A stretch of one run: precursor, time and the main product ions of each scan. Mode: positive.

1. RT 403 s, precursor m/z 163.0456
[163.046,38]
[140.030,100]
[139.982,89]
[138.034,6]
[122.019,6]
[116.966,54]
[98.956,10]
[93.070,2]
[84.960,8]
[80.946,29]

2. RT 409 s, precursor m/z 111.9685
[111.969,5]
[107.013,5]
[98.008,75]
[97.010,6]
[89.003,100]
[88.953,18]
[88.005,9]
[79.997,4]
[70.942,32]
[56.966,4]

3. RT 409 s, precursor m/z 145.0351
[140.030,7]
[122.020,100]
[121.966,30]
[103.956,4]
[99.045,9]
[97.008,12]
[84.960,9]
[78.998,5]
[71.050,3]
[62.930,11]

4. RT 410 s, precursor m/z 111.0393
[106.015,3]
[97.010,58]
[88.024,14]
[88.005,100]
[87.005,4]
[83.061,2]
[79.019,3]
[78.999,3]
[60.045,9]
[56.966,16]

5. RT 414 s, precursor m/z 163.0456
[163.046,38]
[140.030,90]
[139.982,100]
[138.034,6]
[122.019,5]
[116.967,64]
[107.086,3]
[98.956,10]
[84.960,9]
[80.946,27]

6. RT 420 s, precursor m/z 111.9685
[111.969,5]
[107.013,4]
[98.008,72]
[97.010,7]
[89.003,100]
[88.953,17]
[88.005,9]
[84.081,4]
[70.942,29]
[56.966,5]

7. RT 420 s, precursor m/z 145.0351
[140.030,4]
[122.020,100]
[121.967,20]
[99.045,12]
[97.008,13]
[85.964,3]
[84.960,11]
[78.998,4]
[71.050,4]
[62.930,8]

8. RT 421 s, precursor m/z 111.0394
[106.015,4]
[97.010,59]
[88.024,15]
[88.005,100]
[83.061,3]
[79.018,4]
[78.999,4]
[60.045,10]
[56.966,16]
[55.055,3]

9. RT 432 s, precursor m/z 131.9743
[122.020,100]
[108.914,5]
[104.009,4]
[99.004,60]
[97.008,10]
[90.904,39]
[86.097,44]
[86.061,4]
[80.993,6]
[78.998,5]

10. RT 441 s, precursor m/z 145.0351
[140.030,4]
[127.039,4]
[122.020,100]
[121.967,15]
[99.045,10]
[97.008,12]
[84.960,12]
[78.998,3]
[71.050,3]
[62.930,6]

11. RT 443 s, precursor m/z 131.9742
[131.974,4]
[122.020,100]
[108.914,4]
[104.009,4]
[99.004,57]
[97.008,14]
[90.904,35]
[86.097,42]
[80.993,5]
[78.998,6]

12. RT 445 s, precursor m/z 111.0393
[106.015,4]
[97.010,60]
[88.024,19]
[88.005,100]
[87.005,4]
[83.061,4]
[79.019,4]
[78.999,3]
[60.045,13]
[56.966,20]

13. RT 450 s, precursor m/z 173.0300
[150.014,27]
[149.960,15]
[149.941,100]
[132.004,8]
[131.975,15]
[131.930,48]
[122.020,24]
[90.948,18]
[90.904,71]
[72.938,15]

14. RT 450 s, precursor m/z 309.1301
[309.131,100]
[299.900,5]
[296.912,7]
[267.881,6]
[149.132,6]
[115.039,5]
[84.960,9]

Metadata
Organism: Mus musculus
MS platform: Q Exactive Plus
Health: healthy
Extract: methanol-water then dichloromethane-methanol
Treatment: uninfected control
Latitude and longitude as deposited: 35.19 N, 97.44 W
Material: lung tissue
Method: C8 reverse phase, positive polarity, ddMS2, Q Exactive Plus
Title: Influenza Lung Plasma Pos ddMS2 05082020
